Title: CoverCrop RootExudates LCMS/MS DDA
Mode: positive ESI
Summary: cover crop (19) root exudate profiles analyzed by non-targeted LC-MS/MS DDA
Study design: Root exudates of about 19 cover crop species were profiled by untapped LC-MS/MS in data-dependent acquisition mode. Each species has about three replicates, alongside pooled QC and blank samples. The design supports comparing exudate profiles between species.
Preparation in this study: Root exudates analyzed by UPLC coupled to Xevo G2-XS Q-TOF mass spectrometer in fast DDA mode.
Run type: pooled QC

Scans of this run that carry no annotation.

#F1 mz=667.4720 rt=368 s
# intense (above 30% of base peak)
594.9516 658.4825 667.4811
# moderate (10-30%)
228.1570 228.1689 341.2412 341.2580 453.8370 538.4105 546.9644 595.4637 601.9326 601.9496 658.9727 658.9921
# faint (below 10%)
94.0724 207.0672 283.2444 398.0855 454.3235 455.3441 510.8773 513.1845 585.8622 596.4437 602.4323 649.4567 650.2501 659.9791

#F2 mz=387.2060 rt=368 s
# intense (above 30% of base peak)
305.0992
# moderate (10-30%)
304.0920 306.1020
# faint (below 10%)
114.0921 226.0532 227.0523 304.1035 304.1155 305.1342

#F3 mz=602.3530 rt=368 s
# intense (above 30% of base peak)
99.0437 133.0855 133.0930 207.0652 303.1736 347.2007 381.1180 452.3106 547.8978 585.3391 585.3643
# moderate (10-30%)
89.0634 143.1116 177.1085 182.1626 228.0683 231.1606 265.1047 347.2115 380.2190 386.1841 388.2815 389.1607 409.2507 421.1093 435.2698 440.1492 454.0628 454.2426 531.1868 564.2940 581.3260 586.3532 586.7601 594.9398 602.3558

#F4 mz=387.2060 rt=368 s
# intense (above 30% of base peak)
305.1006
# moderate (10-30%)
304.0981 306.1032
# faint (below 10%)
227.0585 304.1106

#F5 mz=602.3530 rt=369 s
# intense (above 30% of base peak)
99.0383 99.0466 112.1128 129.0651 131.0718 133.0872 149.0252 162.0472 164.0907 177.1090 177.1295 181.1428 207.0658 218.1724 251.1667 275.1876 350.7495 367.2964 419.1739 439.9871 464.6710 471.1470 491.2269 522.7397 585.3572
# moderate (10-30%)
113.1018 114.0934 169.0612 228.1598 231.1306 237.0233 345.2067 392.2278 531.6644

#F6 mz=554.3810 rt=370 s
# intense (above 30% of base peak)
196.1697 207.0646 210.1544 215.0954 265.1050 381.1386 397.3039 445.3317 475.1083 554.3814
# moderate (10-30%)
100.1152 114.0911 149.0209 157.0510 176.0405 266.2154 268.2149 301.2617 340.7531 341.2425 363.1088 390.3099 407.1333 437.3551 439.7239 454.3361 476.1052 481.8685 509.2650 510.4056 536.3837 538.1805 548.4162 549.4170

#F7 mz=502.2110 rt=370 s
# intense (above 30% of base peak)
149.0249 193.0638 265.1082 293.1484 428.2258 428.7417
# moderate (10-30%)
114.0909 129.0722 161.0748 176.0163 207.0634 221.0923 221.1344 229.0528 247.1094 264.1372 265.1210 278.2245 294.1460 315.2496 389.8228 398.2978 399.0952 422.3437 429.2315 462.1779 485.2287 486.2677
# faint (below 10%)
149.1398 229.0932 243.0845 244.1460 306.1779 429.2454 431.2101 485.2989

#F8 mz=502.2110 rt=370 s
# intense (above 30% of base peak)
193.0569 207.0694 210.0946 239.0960 264.1328 265.1110 293.1508 425.3919 428.2234 428.7271 429.2356 502.2149
# moderate (10-30%)
73.0655 83.0901 114.0932 149.0223 149.0301 189.1773 213.1173 221.1290 240.2022 247.1036 247.1200 255.2139 265.1371 289.1047 294.1488 315.1324 385.2077 389.1833 399.0869 403.2968 425.0844 467.2817 485.2516 485.3005

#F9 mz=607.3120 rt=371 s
# intense (above 30% of base peak)
403.1029
# moderate (10-30%)
207.0614 314.2440

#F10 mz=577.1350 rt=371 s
# intense (above 30% of base peak)
207.0663 229.0501 265.1035 363.0730 403.1072 461.1462
# moderate (10-30%)
149.0244 179.0325 215.0894 336.1648 404.1136 421.1130 497.1483
# faint (below 10%)
112.1139 114.0947 171.0168 178.1316 215.0985 223.0583 237.0742 267.0595 335.0720 340.7520 353.0724 363.0994 376.2378 382.2807 415.7235 426.3907 427.1463 445.1382 479.2481 491.8647 495.6525 559.2544 567.2859

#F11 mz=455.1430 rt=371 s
# intense (above 30% of base peak)
149.0223 207.0708 215.0542 215.0912 335.1114
# moderate (10-30%)
149.0318 207.0591 265.1051
# faint (below 10%)
114.0910 129.0588 157.0484 216.0546 336.1188 373.1834 374.1652

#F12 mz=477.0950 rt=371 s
# intense (above 30% of base peak)
114.0903 121.1065 149.0192 149.0287 155.1360 207.0653 207.0744 213.0130 215.0530 229.0650 229.1034 265.0978 265.1068 268.1608 268.2099 303.1129 311.1529
# moderate (10-30%)
203.0712 210.1538 241.1162 255.0043 257.1553 257.1711 262.1134 266.1052 281.1063 284.2109 303.0901 336.2699 380.1489 383.8016 395.1622 416.2750 432.3160 459.2313 459.3094

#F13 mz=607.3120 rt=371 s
# intense (above 30% of base peak)
403.0976 423.3706 493.1831
# moderate (10-30%)
559.4116

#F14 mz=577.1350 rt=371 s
# intense (above 30% of base peak)
179.0311 207.0671 229.0463 265.1078 363.0708 403.0953 461.1434
# moderate (10-30%)
97.0705 112.1151 140.0710 149.0264 157.0582 208.0820 215.0923 229.0550 266.1119 267.0518 270.0762 337.0697 340.3079 381.1186 403.1160 407.1897 421.1306 426.2144 462.1530 519.1128 554.3175 569.7141
# faint (below 10%)
114.0918 149.0370 158.0548 255.0808 427.2388 448.3073 472.3412

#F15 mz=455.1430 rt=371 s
# intense (above 30% of base peak)
149.0238 207.0676 215.0521 215.0901 335.1107
# moderate (10-30%)
157.0494 265.1088
# faint (below 10%)
114.0927 129.0562 216.0583 241.0471 373.1264

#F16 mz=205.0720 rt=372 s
# intense (above 30% of base peak)
190.0777 202.0780 203.0858
# moderate (10-30%)
127.0557 178.0772 189.0685
# faint (below 10%)
165.0671 165.0763 189.0776 191.0805

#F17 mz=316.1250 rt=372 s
# intense (above 30% of base peak)
143.0498 188.0704
# moderate (10-30%)
189.0758 270.1462 270.1576 298.1437
# faint (below 10%)
107.0905 110.0658 115.0550 136.0464 160.0725 171.0489 177.0704 202.0826 216.0717 217.1700 235.0913 287.2330

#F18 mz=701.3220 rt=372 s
# intense (above 30% of base peak)
207.0620 228.1725 231.1665 331.1067 345.0246 367.1159 389.2368 421.1186 423.0968 431.1638 448.2494 456.1585 478.2540 486.0586 544.1283 551.1258 553.3157 569.5195 571.3447 573.2480 573.2966 588.3141 611.7955 631.4840 664.1974 676.5084 680.2513 680.3719 680.4752 683.3643 684.2776 692.3570 693.3226

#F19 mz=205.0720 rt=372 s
# intense (above 30% of base peak)
189.0706 190.0784 202.0794 203.0856
# moderate (10-30%)
127.0541 178.0785
# faint (below 10%)
128.0639 165.0681 179.0798 191.0808

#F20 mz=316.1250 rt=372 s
# intense (above 30% of base peak)
143.0501 188.0691 188.0776 270.1541 298.1436
# moderate (10-30%)
145.0632 160.0719 171.0542 189.0701 203.0889 216.0777 233.1084 234.1746 235.1821 245.2075 271.1520 298.1309 299.1558
# faint (below 10%)
131.0998 134.0984 142.0721 160.1111 162.1338 174.0869 187.0799 216.0641 228.1267 235.1097 235.1449 260.0472 261.1037 273.0927 275.1376 277.1301 298.1684 298.2022

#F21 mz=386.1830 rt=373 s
# intense (above 30% of base peak)
304.1344
# moderate (10-30%)
305.1331
# faint (below 10%)
305.1478

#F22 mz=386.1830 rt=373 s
# intense (above 30% of base peak)
304.1256 304.1367
# moderate (10-30%)
305.1356
# faint (below 10%)
244.1088 304.0978 337.9447 369.2642

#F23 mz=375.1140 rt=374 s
# intense (above 30% of base peak)
197.0416
# moderate (10-30%)
161.0962
# faint (below 10%)
105.0335 112.1179 114.0925 115.0321 115.1015 126.1277 135.0487 147.1153 149.0255 157.0016 184.9904 189.1298 196.1743 198.0562 201.0850 201.0919 205.1450 209.1727 233.1595 290.2156 294.2046 318.1101 335.1573 358.2469

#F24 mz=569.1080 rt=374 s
# intense (above 30% of base peak)
207.0639 229.0475 421.1107
# moderate (10-30%)
149.0285 363.0687 403.1016 422.1206
# faint (below 10%)
230.0489 305.0974 453.1194

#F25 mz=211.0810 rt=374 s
# intense (above 30% of base peak)
103.0540 155.0856 168.0922 178.0796 181.0655 193.1084 196.0914
# moderate (10-30%)
79.0553 80.0110 129.0714 129.0783 130.0743 141.0660 141.0713 141.0795 152.0639 153.0658 153.0752 157.0738 159.0064 159.0207 165.0716 166.0705 167.0821 179.0789 182.0707 194.0976 195.0775 197.1205
# faint (below 10%)
69.0362 115.0543 142.0775 156.0922 169.1029 182.0960 193.0993

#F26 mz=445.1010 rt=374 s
# intense (above 30% of base peak)
114.0923 207.0623 231.0867 265.0988 265.1090
# moderate (10-30%)
112.1134 135.0827 149.0231 155.1364 160.0482 166.1288 181.0739 182.1567 190.0316 207.0726 210.1491 211.1889 213.1981 215.0911 220.1850 239.1076 265.1181 268.2129 271.1157 296.1998 297.1512 297.1736 324.7535 390.3153 428.1647 439.3706
# faint (below 10%)
157.0610 276.7289 320.2929 363.1570 435.3372

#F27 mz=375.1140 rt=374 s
# intense (above 30% of base peak)
197.0427
# moderate (10-30%)
197.0555
# faint (below 10%)
103.0594 112.1119 159.0518 161.0986 175.1249 192.1339 198.0453 201.0895 201.0993 231.1753 237.0838 261.1992 322.6637 357.2122 358.2046

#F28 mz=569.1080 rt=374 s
# intense (above 30% of base peak)
229.0482 421.1111
# moderate (10-30%)
207.0656 363.0690 403.1022
# faint (below 10%)
149.0211 171.0068 207.0750 305.0995 422.1103 453.1205

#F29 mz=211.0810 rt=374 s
# intense (above 30% of base peak)
80.0167 152.0616 153.0736 154.0772 154.0860 155.0806 156.0883 159.0110 178.0753 178.0848 181.0623 181.0748 193.1052
# moderate (10-30%)
79.0546 80.0063 80.0106 88.9507 91.0550 103.0531 105.0340 129.0478 129.0676 131.0189 141.0634 141.0699 143.0869 155.0893 155.1001 156.0993 157.1032 165.0715 167.0868 168.0907 182.0979 196.0842 196.1105

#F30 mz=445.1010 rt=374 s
# intense (above 30% of base peak)
114.0923 207.0659 213.1968 215.0924 231.0860 265.1078 265.1201
# moderate (10-30%)
100.1154 112.1135 149.0188 149.0308 149.1376 155.1273 165.1001 195.1458 210.1469 221.0973 222.0215 227.1751 239.1048 252.1712 263.1005 266.1091 276.7270 289.1418 297.1490 322.2513 326.2759 340.2232 340.2622 341.2791 387.1159 387.1333 400.2617 427.2417 439.3507

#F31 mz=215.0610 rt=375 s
# intense (above 30% of base peak)
71.0128 87.0438 99.0082 111.0464
# moderate (10-30%)
85.0301 129.0529 129.0625
# faint (below 10%)
59.0517 83.0521 87.0546 115.0553 134.0973 159.1198 169.0959 187.0938 189.0752

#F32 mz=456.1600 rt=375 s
# intense (above 30% of base peak)
149.0243 215.0915
# moderate (10-30%)
157.0505 207.0660
# faint (below 10%)
216.0961 265.1109

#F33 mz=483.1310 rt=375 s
# intense (above 30% of base peak)
114.0910 149.0260 207.0676 229.0499 483.1279
# moderate (10-30%)
96.0833 111.0428 114.1007 132.1043 149.0175 150.0294 171.0046 182.1493 196.1759 197.1773 210.1503 213.1998 215.0917 219.0266 228.1590 230.0562 255.2111 260.0626 266.2058 268.2160 276.7327 283.1416 291.0917 335.1086 341.2499 355.2166 363.0678 397.3075 398.3212 422.1671 436.3455

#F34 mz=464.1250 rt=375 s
# intense (above 30% of base peak)
100.1134 149.0221 207.0653 247.0580 248.0695 249.0637 250.0676 250.0778 265.1038 266.1073 266.1205 282.2378 282.2524 364.1469 406.1183 446.1190 464.1234
# moderate (10-30%)
59.0552 149.0324 150.0287 157.0524 189.0561 190.0666 192.1174 208.0686 208.0785 238.0756 267.1070 268.1130 288.0528 288.7418 298.1611 337.0394 364.0424 403.2083 406.1055

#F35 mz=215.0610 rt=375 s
# intense (above 30% of base peak)
71.0119 87.0447 99.0103 111.0394 111.0450
# moderate (10-30%)
71.0177 83.0475 85.0308 129.0547 157.0522 175.0533 187.1438 199.0974
# faint (below 10%)
57.0376 59.0477 59.0521 79.9935 83.0527 91.0574 115.0547 128.0634 129.0638 129.0697 134.0921 139.0394 141.0748 143.0341 144.0525 147.0808 153.0648 155.0882 158.0490 159.1064 191.0618 208.1375 213.0808

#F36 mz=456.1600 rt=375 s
# intense (above 30% of base peak)
149.0235 215.0918
# moderate (10-30%)
157.0492 207.0655
# faint (below 10%)
157.0556 207.0751 216.0965 265.1072

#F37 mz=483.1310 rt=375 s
# intense (above 30% of base peak)
114.0944 149.0238 171.0113 229.0483 483.1277
# moderate (10-30%)
100.1157 149.0177 182.0604 196.1787 207.0638 207.0741 210.1540 213.2031 215.1041 216.1682 219.0289 220.1987 228.1665 244.2199 245.0108 277.2229 323.2390 324.7708 326.2766 333.2646 335.1122 340.1817 340.2688 355.7934 356.1748 365.1689 366.1944 366.2101 401.1561 403.2224 465.2611

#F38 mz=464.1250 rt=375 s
# intense (above 30% of base peak)
266.1106 282.2419 446.1186
# moderate (10-30%)
207.0593 207.0667 208.0759 229.0450 237.0716 238.0844 248.0626 249.0556 249.0671 265.1123 268.1104 288.0543 315.1461 382.1425 406.1191 447.1338 464.1257
# faint (below 10%)
87.0085 149.0202 213.1909 247.0586 250.0658 254.0677 258.0918 268.2136 333.7777 377.1065 402.1259 407.2016 420.0339 428.2546 433.2286 447.2502

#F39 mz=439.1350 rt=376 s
# intense (above 30% of base peak)
215.0910 256.2285
# moderate (10-30%)
114.0907 149.0195 149.0309 207.0683 238.2163 257.2313
# faint (below 10%)
114.0956 117.9853 148.1282 150.0306 157.0528 159.1213 167.0748 187.1032 189.0544 205.1870 215.0543 227.1245 238.2297 239.2174 288.1389 309.3055 331.1258 347.1783 355.3265 358.1427 379.2390 422.1589

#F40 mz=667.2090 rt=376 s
# intense (above 30% of base peak)
112.1140 207.0670 228.1669 265.1043 269.1000 408.8308 414.3413 422.1191 435.1270 445.3336 453.1723 454.3271 461.1436 488.2348 547.4066 564.0169 566.9266 566.9531 592.2833 601.9509 629.3651 650.9977 658.4686 658.9740 658.9939 659.4838 661.6976
# moderate (10-30%)
193.0455 247.0957 336.1641 365.0824 421.1006 453.8271 481.8646 510.4174 649.4099
